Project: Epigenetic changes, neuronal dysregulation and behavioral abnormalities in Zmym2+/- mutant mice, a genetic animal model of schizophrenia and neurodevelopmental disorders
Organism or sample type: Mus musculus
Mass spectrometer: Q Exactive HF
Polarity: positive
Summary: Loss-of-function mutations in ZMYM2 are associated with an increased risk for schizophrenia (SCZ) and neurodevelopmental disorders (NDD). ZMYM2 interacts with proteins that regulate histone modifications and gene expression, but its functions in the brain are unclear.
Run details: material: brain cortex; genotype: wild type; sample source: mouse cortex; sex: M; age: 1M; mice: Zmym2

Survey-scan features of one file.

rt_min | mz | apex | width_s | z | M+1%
4.41 | 190.071 | 7.5e6 | 2 | - | -
4.41 | 124.087 | 6.3e6 | 1 | - | -
4.42 | 159.048 | 4.3e6 | 3 | 1 | 14
4.43 | 134.045 | 6.7e7 | 1 | 1 | 4
4.43 | 198.038 | 3.9e7 | 7 | 1 | 6
4.43 | 177.059 | 1.4e7 | 4 | 1 | 2
4.43 | 116.035 | 4.2e6 | 2 | 1 | 5
4.44 | 214.090 | 1.3e7 | 9 | - | -
4.44 | 124.087 | 6.1e6 | 3 | - | -
4.45 | 130.050 | 1.3e7 | 2 | - | -
4.46 | 176.055 | 2.0e8 | 7 | 1 | 6
4.46 | 134.045 | 6.9e7 | 2 | 1 | 4
4.46 | 198.037 | 4.2e7 | 1 | 1 | 6
4.46 | 214.090 | 1.5e7 | 1 | 1 | 0
4.46 | 116.034 | 4.8e6 | 2 | - | -
4.46 | 159.048 | 4.7e6 | 3 | - | -
4.46 | 130.050 | 1.5e7 | 1 | - | -
4.47 | 88.039 | 1.3e7 | 2 | 1 | 4
4.48 | 176.055 | 1.8e8 | 4 | 1 | 7
4.48 | 198.037 | 3.7e7 | 6 | - | -
4.48 | 130.050 | 1.5e7 | 2 | - | -
4.48 | 159.048 | 4.3e6 | 2 | - | -
4.48 | 88.039 | 1.2e7 | 2 | - | -
4.49 | 116.035 | 4.2e6 | 3 | - | -
4.49 | 190.071 | 1.6e7 | 10 | 1 | 8
4.51 | 130.050 | 1.1e7 | 2 | - | -
4.51 | 177.059 | 8.9e6 | 2 | - | -
4.51 | 88.039 | 8.1e6 | 2 | - | -
4.51 | 123.056 | 4.6e6 | 4 | - | -
4.53 | 134.045 | 2.9e7 | 2 | - | -
4.53 | 130.050 | 9.0e6 | 4 | - | -
4.53 | 212.053 | 5.7e6 | 11 | - | -
4.56 | 176.056 | 5.0e7 | 2 | - | -
4.56 | 134.045 | 1.6e7 | 3 | - | -
4.56 | 124.087 | 4.9e6 | 2 | - | -
4.58 | 130.050 | 4.5e6 | 1 | - | -
4.59 | 124.087 | 4.9e6 | 1 | - | -
4.60 | 214.090 | 1.6e7 | 10 | - | -
4.60 | 124.087 | 4.6e6 | 2 | - | -
4.61 | 134.045 | 6.9e6 | 2 | - | -
4.63 | 124.087 | 4.1e6 | 1 | - | -
4.64 | 124.087 | 4.3e6 | 1 | - | -
4.65 | 214.090 | 1.8e7 | 3 | - | -
4.66 | 124.087 | 4.2e6 | 2 | - | -
4.73 | 214.090 | 1.6e7 | 3 | 1 | 11
4.77 | 214.090 | 1.6e7 | 2 | - | -
4.77 | 577.519 | 3.7e6 | 3 | 1 | 42
4.90 | 137.046 | 3.4e7 | 1 | 1 | 3
4.92 | 137.046 | 1.9e8 | 1 | - | -
4.92 | 269.088 | 9.7e6 | 1 | - | -
4.92 | 627.535 | 4.3e6 | 4 | 1 | 46
4.96 | 273.084 | 1.7e7 | 5 | 1 | 12
4.96 | 137.046 | 5.0e8 | 3 | 1 | 5
4.97 | 214.090 | 1.7e7 | 15 | - | -
4.98 | 405.126 | 4.8e6 | 6 | - | -
4.98 | 137.046 | 5.6e8 | 3 | 1 | 6
4.98 | 138.043 | 8.3e6 | 3 | - | -
4.99 | 269.088 | 9.0e7 | 3 | 1 | 11
5.02 | 269.088 | 1.1e8 | 6 | 1 | 11
5.03 | 137.046 | 4.5e8 | 3 | - | -
5.03 | 537.169 | 3.4e7 | 7 | 1 | 22
5.04 | 138.049 | 2.2e7 | 2 | - | -
5.04 | 138.043 | 5.2e6 | 1 | - | -
5.06 | 138.043 | 5.0e6 | 1 | - | -
5.10 | 268.104 | 2.7e7 | 1 | - | -
5.11 | 137.046 | 1.2e8 | 2 | 1 | 0
5.11 | 138.049 | 6.2e6 | 3 | - | -
5.13 | 214.090 | 1.5e7 | 5 | - | -
5.15 | 137.046 | 5.7e7 | 2 | - | -
5.15 | 136.062 | 3.9e6 | 2 | 1 | 5
5.19 | 268.104 | 9.8e7 | 7 | 1 | 11
5.19 | 136.062 | 4.2e6 | 4 | 1 | 6
5.20 | 137.046 | 3.7e7 | 2 | - | -
5.23 | 269.088 | 7.3e6 | 4 | - | -
5.28 | 137.046 | 2.7e7 | 3 | - | -
5.29 | 214.090 | 1.5e7 | 6 | - | -
5.36 | 152.057 | 1.2e7 | 1 | 1 | 5
5.37 | 137.046 | 1.0e7 | 5 | - | -
5.38 | 288.289 | 1.7e7 | 18 | 1 | 18
5.41 | 152.057 | 3.0e7 | 1 | 1 | 6
5.41 | 284.099 | 5.4e7 | 5 | 1 | 11
5.41 | 316.321 | 7.1e6 | 22 | - | -
5.43 | 214.090 | 1.1e7 | 2 | - | -
5.46 | 776.558 | 2.5e7 | 3 | 1 | 49
5.47 | 774.543 | 9.6e6 | 4 | 1 | 49
5.48 | 752.558 | 7.7e6 | 4 | 1 | 48
5.48 | 750.543 | 4.3e6 | 3 | 1 | 50
5.49 | 748.527 | 1.8e7 | 3 | 1 | 47
5.51 | 792.553 | 1.8e7 | 4 | 1 | 48
5.51 | 724.528 | 4.4e6 | 4 | 1 | 47
5.54 | 768.553 | 2.0e7 | 4 | 1 | 49
5.55 | 764.522 | 1.4e7 | 3 | 1 | 49
5.57 | 740.523 | 5.1e6 | 3 | 1 | 45
5.57 | 288.290 | 7.8e6 | 2 | - | -
5.59 | 744.554 | 5.6e6 | 3 | 1 | 46
5.60 | 214.090 | 8.3e6 | 4 | - | -
5.63 | 718.538 | 6.1e6 | 3 | 1 | 43
5.63 | 136.062 | 5.1e6 | 1 | 1 | 7
5.64 | 214.090 | 8.9e6 | 1 | - | -
5.67 | 136.062 | 1.3e7 | 1 | 1 | 6
5.68 | 136.062 | 1.3e7 | 4 | 1 | 6
5.70 | 214.090 | 1.0e7 | 4 | 1 | 0
5.71 | 214.090 | 9.4e6 | 1 | - | -
5.73 | 332.331 | 5.3e6 | 4 | 1 | 25
5.78 | 137.046 | 4.0e6 | 12 | 1 | 6
5.78 | 214.090 | 1.0e7 | 4 | - | -
5.84 | 214.090 | 9.1e6 | 2 | - | -
5.85 | 214.090 | 9.8e6 | 21 | - | -
5.87 | 328.321 | 3.9e6 | 3 | 1 | 23
5.88 | 272.258 | 6.7e6 | 3 | 1 | 17
5.92 | 288.289 | 3.9e7 | 16 | - | -
5.92 | 316.321 | 1.4e7 | 24 | 1 | 21
5.92 | 300.289 | 2.5e7 | 3 | 1 | 20
5.92 | 282.279 | 4.6e6 | 3 | 1 | 19
5.94 | 186.222 | 6.8e6 | 3 | 1 | 12
5.94 | 302.305 | 6.2e6 | 3 | 1 | 19
5.95 | 430.389 | 7.1e6 | 3 | 1 | 27
5.96 | 298.274 | 4.1e6 | 3 | 1 | 19
5.97 | 112.051 | 4.2e6 | 1 | - | -
5.99 | 290.269 | 5.4e7 | 3 | 1 | 17
6.00 | 112.051 | 1.5e7 | 2 | - | -
6.00 | 230.248 | 3.4e7 | 3 | 1 | 15
6.01 | 288.290 | 4.2e7 | 11 | 1 | 18
6.01 | 402.358 | 1.1e7 | 3 | 1 | 24
6.01 | 214.253 | 4.8e6 | 3 | 1 | 17
6.02 | 112.051 | 2.8e7 | 5 | 1 | 5
6.03 | 244.093 | 2.7e7 | 6 | 1 | 10
6.03 | 487.179 | 2.5e7 | 4 | 1 | 19
6.08 | 274.274 | 2.7e7 | 3 | 1 | 17
6.12 | 130.159 | 4.3e6 | 1 | - | -
6.14 | 126.022 | 3.3e7 | 1 | - | -
6.14 | 112.051 | 6.9e6 | 1 | - | -
6.14 | 144.982 | 3.9e6 | 1 | - | -
6.15 | 131.163 | 4.3e6 | 1 | 1 | 4
6.15 | 128.018 | 4.3e6 | 1 | - | -
6.16 | 130.159 | 5.4e7 | 3 | 1 | 0
6.16 | 131.163 | 4.8e6 | 3 | 1 | 3
6.16 | 131.163 | 5.1e6 | 1 | 1 | 3
6.18 | 126.022 | 3.1e8 | 2 | 1 | 2
6.20 | 126.022 | 3.8e8 | 2 | 1 | 2
6.20 | 148.004 | 5.2e6 | 5 | 1 | 3
6.21 | 251.037 | 8.5e7 | 5 | - | -
6.22 | 253.032 | 8.0e6 | 5 | - | -
6.22 | 376.051 | 6.6e6 | 5 | 1 | 7
6.22 | 108.011 | 4.0e6 | 4 | - | -
6.22 | 126.022 | 3.9e8 | 2 | - | -
6.22 | 501.066 | 1.3e7 | 5 | 1 | 9
6.22 | 626.080 | 9.6e6 | 4 | 1 | 13
6.22 | 252.040 | 3.9e6 | 5 | 1 | 28
6.24 | 214.090 | 8.3e6 | 6 | - | -
6.24 | 126.022 | 3.1e8 | 2 | - | -
6.25 | 124.087 | 1.6e7 | 4 | - | -
6.25 | 526.293 | 1.2e7 | 4 | 1 | 29
6.27 | 144.982 | 8.3e6 | 3 | - | -
6.27 | 502.293 | 6.9e6 | 3 | 1 | 29
6.28 | 124.087 | 1.8e7 | 1 | - | -
6.29 | 146.980 | 3.8e6 | 5 | - | -
6.30 | 144.982 | 7.4e6 | 1 | - | -
6.30 | 128.018 | 4.4e6 | 2 | - | -
6.32 | 124.087 | 2.4e7 | 2 | - | -
6.32 | 203.053 | 2.4e7 | 2 | - | -
6.34 | 126.022 | 5.7e7 | 4 | 1 | 0
6.34 | 482.324 | 1.1e7 | 3 | 1 | 25
6.37 | 124.087 | 2.8e7 | 3 | 1 | 0
6.38 | 126.022 | 1.9e7 | 6 | - | -
6.38 | 214.090 | 8.1e6 | 2 | - | -
6.38 | 144.982 | 4.5e6 | 2 | - | -
6.40 | 124.087 | 2.7e7 | 1 | - | -
6.42 | 214.090 | 7.5e6 | 5 | - | -
6.47 | 124.087 | 3.1e7 | 2 | 1 | 0
6.48 | 126.022 | 8.9e6 | 1 | - | -
6.48 | 101.071 | 5.0e6 | 2 | 1 | 5
6.49 | 124.087 | 3.0e7 | 2 | 1 | 0
6.49 | 214.090 | 7.6e6 | 5 | - | -
6.51 | 101.071 | 5.5e6 | 5 | - | -
6.51 | 126.022 | 8.3e6 | 4 | - | -
6.52 | 124.087 | 2.8e7 | 2 | 1 | 0
6.55 | 126.022 | 5.9e6 | 2 | - | -
6.56 | 124.087 | 2.5e7 | 1 | - | -
6.57 | 124.087 | 2.7e7 | 2 | 1 | 5
6.58 | 124.087 | 2.1e7 | 1 | 1 | 7
6.58 | 101.071 | 4.4e6 | 2 | - | -
6.59 | 124.087 | 1.8e7 | 2 | - | -
6.62 | 124.087 | 8.6e6 | 1 | - | -
6.63 | 124.087 | 7.1e6 | 4 | 1 | 8
6.64 | 205.097 | 3.7e6 | 2 | - | -
6.65 | 205.097 | 4.6e6 | 2 | 1 | 12
6.66 | 114.066 | 1.8e7 | 2 | 1 | 0
6.67 | 214.090 | 4.3e6 | 4 | - | -
6.68 | 782.569 | 8.1e7 | 4 | 1 | 48
6.68 | 114.066 | 1.8e7 | 2 | 1 | 5
6.69 | 124.087 | 6.7e6 | 3 | - | -
6.71 | 788.615 | 5.9e7 | 4 | 1 | 46
6.71 | 786.600 | 3.0e7 | 4 | 1 | 48
6.71 | 785.588 | 4.3e6 | 3 | - | -
6.74 | 763.593 | 4.0e6 | 2 | 1 | 12
6.75 | 84.508 | 7.0e6 | 2 | - | -
6.76 | 760.584 | 2.4e8 | 6 | 1 | 47
6.76 | 758.569 | 1.3e7 | 7 | - | -
6.77 | 84.508 | 6.2e6 | 3 | - | -
6.78 | 762.592 | 3.6e7 | 5 | 1 | 24
6.78 | 759.572 | 6.0e6 | 7 | - | -
6.78 | 84.509 | 4.5e6 | 3 | - | -
6.79 | 84.508 | 5.5e6 | 3 | - | -
6.79 | 746.606 | 5.1e6 | 5 | 1 | 45
6.81 | 732.554 | 2.8e7 | 7 | 1 | 43
6.81 | 81.618 | 4.1e6 | 1 | - | -
6.82 | 81.617 | 6.0e6 | 4 | - | -
6.83 | 734.569 | 2.1e8 | 6 | 1 | 44
6.83 | 81.618 | 5.8e6 | 5 | - | -
6.83 | 81.618 | 3.9e6 | 1 | - | -
6.83 | 214.090 | 4.3e6 | 4 | - | -
6.84 | 720.554 | 5.4e6 | 4 | 1 | 44
6.85 | 214.090 | 5.1e6 | 1 | - | -
6.86 | 706.538 | 2.7e7 | 4 | 1 | 42
6.87 | 174.137 | 2.7e7 | 1 | 1 | 10
6.87 | 214.090 | 5.2e6 | 1 | - | -
6.87 | 166.086 | 2.4e7 | 3 | 1 | 10
6.87 | 120.081 | 4.9e6 | 3 | 1 | 8
6.88 | 124.087 | 1.3e7 | 2 | - | -
6.89 | 174.137 | 3.3e7 | 2 | - | -
6.89 | 128.131 | 4.3e6 | 2 | 1 | 9
6.90 | 756.550 | 4.3e6 | 4 | 1 | 46
6.90 | 124.087 | 1.5e7 | 1 | - | -
6.90 | 214.090 | 6.6e6 | 2 | - | -
6.90 | 101.071 | 4.5e6 | 3 | - | -
6.93 | 124.087 | 2.0e7 | 4 | - | -
6.94 | 101.071 | 5.8e6 | 1 | - | -
6.95 | 124.087 | 2.0e7 | 2 | 1 | 0
6.96 | 182.081 | 1.0e7 | 4 | 1 | 10
6.97 | 101.071 | 6.2e6 | 3 | - | -
6.98 | 101.071 | 6.2e6 | 1 | - | -
6.99 | 124.087 | 1.9e7 | 4 | - | -
7.01 | 101.071 | 6.4e6 | 2 | - | -
7.05 | 124.087 | 1.8e7 | 2 | - | -
7.05 | 214.090 | 6.1e6 | 1 | - | -
7.05 | 101.071 | 6.5e6 | 2 | 1 | 5
7.07 | 124.087 | 1.5e7 | 2 | - | -
7.07 | 214.090 | 5.8e6 | 1 | - | -
7.09 | 101.071 | 6.3e6 | 2 | 1 | 5
7.10 | 124.087 | 1.2e7 | 2 | - | -
7.10 | 101.071 | 5.6e6 | 1 | - | -
7.10 | 74.097 | 4.1e6 | 1 | - | -
7.10 | 132.102 | 9.3e6 | 1 | - | -
7.12 | 214.090 | 6.3e6 | 5 | - | -
7.13 | 132.102 | 1.4e7 | 1 | 1 | 0
7.13 | 74.096 | 5.0e6 | 1 | - | -
7.14 | 132.102 | 1.5e7 | 3 | - | -
7.14 | 101.071 | 5.3e6 | 3 | - | -
7.14 | 74.097 | 5.0e6 | 2 | - | -
7.15 | 74.097 | 5.5e6 | 2 | - | -
7.16 | 74.096 | 5.3e6 | 1 | 1 | 0
7.16 | 74.097 | 5.7e6 | 1 | 1 | 0
7.17 | 150.058 | 4.9e6 | 1 | - | -
7.17 | 214.090 | 5.8e6 | 2 | - | -
7.17 | 124.087 | 5.2e6 | 2 | - | -
7.17 | 101.071 | 3.8e6 | 1 | - | -
7.20 | 74.097 | 6.3e6 | 1 | 1 | 4
7.20 | 214.090 | 6.1e6 | 1 | - | -
7.21 | 150.058 | 9.5e6 | 4 | 1 | 6
7.21 | 74.097 | 6.1e6 | 1 | - | -
7.22 | 214.090 | 6.0e6 | 3 | - | -
7.22 | 132.102 | 4.0e6 | 1 | - | -
7.24 | 74.096 | 6.5e6 | 2 | - | -
7.25 | 74.097 | 7.0e6 | 2 | - | -
7.25 | 132.102 | 9.8e6 | 2 | 1 | 0
7.26 | 74.096 | 8.3e6 | 1 | - | -
7.27 | 731.605 | 4.9e7 | 4 | 1 | 46
7.27 | 729.590 | 1.3e7 | 4 | 1 | 44
7.27 | 132.102 | 9.6e6 | 3 | 1 | 7
7.27 | 214.090 | 5.9e6 | 2 | 1 | 0
7.27 | 753.587 | 5.0e6 | 5 | 1 | 48
7.29 | 74.096 | 1.0e7 | 2 | 1 | 5
7.30 | 74.096 | 1.0e7 | 1 | 1 | 4
7.31 | 214.090 | 6.1e6 | 1 | - | -
7.32 | 74.096 | 9.7e6 | 2 | 1 | 5
7.33 | 74.096 | 9.0e6 | 1 | 1 | 5
7.33 | 214.090 | 6.4e6 | 1 | - | -
7.35 | 74.097 | 8.8e6 | 1 | - | -
7.37 | 74.097 | 8.9e6 | 1 | - | -
7.38 | 74.097 | 9.1e6 | 1 | - | -
7.38 | 214.090 | 6.2e6 | 3 | - | -
7.40 | 74.096 | 9.5e6 | 2 | - | -
7.40 | 214.090 | 6.2e6 | 3 | - | -
7.40 | 74.096 | 9.0e6 | 1 | - | -
7.41 | 74.097 | 9.5e6 | 1 | - | -
7.42 | 226.952 | 8.6e6 | 1 | - | -
7.43 | 74.097 | 9.2e6 | 3 | 1 | 4
7.43 | 90.977 | 8.6e6 | 1 | - | -
7.45 | 226.952 | 1.6e7 | 2 | 1 | 4
7.45 | 90.977 | 1.2e7 | 2 | 1 | 0
7.45 | 158.964 | 4.8e6 | 2 | 1 | 2
7.46 | 74.096 | 9.6e6 | 2 | - | -
7.48 | 90.977 | 1.2e7 | 4 | - | -
7.48 | 74.097 | 1.0e7 | 1 | 1 | 4
7.50 | 74.096 | 1.0e7 | 2 | - | -
7.54 | 74.096 | 1.1e7 | 2 | 1 | 5
7.55 | 74.097 | 1.0e7 | 1 | 1 | 5
7.55 | 118.087 | 5.4e6 | 1 | - | -
7.55 | 74.096 | 1.0e7 | 1 | 1 | 5
7.55 | 214.090 | 6.1e6 | 6 | - | -
7.56 | 118.086 | 8.8e6 | 1 | 1 | 5
7.56 | 126.137 | 6.3e6 | 1 | 1 | 5
7.57 | 74.096 | 1.0e7 | 1 | - | -
7.57 | 118.087 | 9.4e6 | 2 | 1 | 5
7.58 | 80.131 | 4.4e6 | 3 | 1 | 5
7.59 | 74.096 | 1.0e7 | 2 | - | -
7.59 | 118.087 | 9.5e6 | 2 | - | -
7.59 | 80.131 | 4.2e6 | 1 | 1 | 5
7.59 | 126.137 | 1.6e7 | 2 | 1 | 5
7.60 | 80.131 | 4.1e6 | 1 | - | -
7.60 | 74.097 | 1.0e7 | 1 | - | -
7.60 | 118.087 | 6.5e6 | 1 | 1 | 0
7.62 | 74.096 | 1.1e7 | 2 | 1 | 0
7.63 | 214.090 | 6.5e6 | 2 | - | -
7.65 | 126.137 | 5.9e6 | 1 | - | -
7.65 | 74.096 | 1.1e7 | 1 | - | -
7.66 | 214.090 | 6.5e6 | 3 | - | -
7.67 | 86.060 | 4.2e6 | 1 | - | -
7.67 | 104.071 | 3.2e7 | 1 | - | -
7.68 | 86.060 | 9.8e6 | 1 | - | -
7.68 | 87.044 | 1.8e7 | 1 | - | -
7.69 | 104.071 | 1.7e8 | 2 | 1 | 4
7.69 | 87.044 | 2.4e7 | 1 | - | -
7.69 | 86.060 | 1.8e7 | 1 | - | -
7.69 | 86.060 | 2.5e7 | 1 | - | -
7.70 | 86.060 | 3.6e7 | 1 | - | -
7.70 | 148.060 | 7.3e6 | 1 | - | -
7.71 | 104.071 | 2.1e8 | 2 | 1 | 5
7.71 | 86.060 | 4.3e7 | 1 | 1 | 4
7.71 | 544.340 | 3.7e6 | 3 | 1 | 29
7.72 | 87.044 | 5.5e7 | 2 | 1 | 5
7.72 | 148.060 | 4.6e7 | 1 | - | -
7.72 | 130.050 | 6.5e6 | 1 | - | -
7.72 | 86.060 | 4.2e7 | 3 | 1 | 4
7.73 | 104.071 | 1.8e8 | 1 | - | -
7.74 | 148.060 | 6.5e7 | 1 | 1 | 6
7.74 | 87.044 | 5.1e7 | 3 | - | -
7.74 | 122.925 | 9.7e6 | 1 | - | -
7.74 | 130.050 | 9.4e6 | 3 | 1 | 5
7.74 | 74.096 | 5.9e6 | 2 | - | -
7.74 | 179.982 | 4.7e6 | 3 | 1 | 4
7.75 | 122.925 | 3.0e7 | 1 | 1 | 1
7.76 | 223.972 | 2.5e7 | 4 | 1 | 5
7.76 | 261.928 | 1.4e7 | 4 | 1 | 6
7.77 | 122.925 | 5.0e7 | 2 | - | -
7.77 | 345.889 | 7.5e6 | 4 | 1 | 6
7.78 | 290.847 | 2.5e7 | 5 | 1 | 3
7.78 | 562.327 | 5.0e6 | 6 | 1 | 29
7.78 | 458.770 | 3.7e6 | 4 | 1 | 5
7.79 | 122.925 | 5.3e7 | 1 | 1 | 1
7.79 | 206.886 | 2.2e7 | 3 | - | -
7.79 | 104.107 | 5.6e6 | 3 | - | -
7.79 | 208.884 | 5.1e6 | 3 | - | -
7.80 | 122.925 | 5.0e7 | 2 | 1 | 1
7.80 | 524.371 | 3.7e6 | 5 | 1 | 30
7.81 | 104.107 | 5.3e6 | 2 | - | -
7.82 | 74.096 | 4.7e6 | 3 | - | -
7.82 | 212.852 | 4.3e6 | 6 | - | -
7.82 | 181.962 | 3.7e6 | 3 | - | -
7.82 | 122.925 | 4.0e7 | 2 | - | -
7.84 | 74.096 | 5.3e6 | 1 | - | -
7.85 | 104.071 | 7.0e6 | 3 | - | -
7.85 | 214.090 | 6.3e6 | 2 | - | -
7.85 | 522.356 | 3.8e6 | 5 | 1 | 27
7.86 | 74.096 | 5.4e6 | 1 | - | -
7.87 | 122.925 | 1.6e7 | 1 | - | -
7.87 | 164.128 | 4.9e6 | 1 | - | -
7.87 | 104.071 | 4.7e6 | 2 | - | -
7.88 | 122.925 | 1.2e7 | 2 | - | -
7.88 | 74.097 | 5.7e6 | 4 | - | -
7.88 | 104.107 | 5.4e6 | 2 | - | -
7.90 | 214.090 | 6.3e6 | 2 | - | -
7.90 | 104.107 | 8.3e6 | 3 | 1 | 6
7.91 | 164.128 | 1.8e7 | 3 | 1 | 0
7.92 | 214.090 | 6.6e6 | 2 | - | -
7.92 | 104.071 | 4.3e6 | 2 | - | -
7.93 | 496.340 | 2.4e7 | 5 | 1 | 26
7.93 | 104.107 | 8.4e6 | 3 | - | -
7.93 | 535.300 | 4.1e6 | 6 | - | -
7.93 | 90.055 | 3.8e6 | 1 | - | -
7.93 | 146.118 | 3.8e6 | 1 | - | -
7.94 | 74.097 | 5.3e6 | 1 | 1 | 5
7.94 | 90.055 | 7.0e6 | 1 | - | -
7.95 | 534.296 | 1.5e7 | 6 | - | -
7.96 | 90.055 | 9.4e6 | 1 | 1 | 4
7.97 | 214.090 | 6.8e6 | 3 | - | -
7.97 | 104.071 | 4.2e6 | 3 | - | -
7.97 | 90.055 | 9.8e6 | 2 | 1 | 4
7.97 | 148.061 | 6.6e6 | 3 | - | -
7.98 | 74.097 | 5.5e6 | 1 | 1 | 5
7.99 | 146.118 | 5.0e7 | 3 | 1 | 7
7.99 | 308.091 | 1.1e7 | 5 | 1 | 11
7.99 | 104.071 | 4.2e6 | 1 | - | -
8.00 | 74.097 | 5.2e6 | 3 | - | -
8.02 | 148.061 | 5.6e6 | 4 | 1 | 0
8.02 | 74.097 | 4.8e6 | 1 | - | -
8.02 | 134.045 | 6.6e6 | 2 | - | -
8.04 | 74.097 | 4.7e6 | 2 | - | -
8.06 | 134.045 | 8.4e6 | 2 | 1 | 5
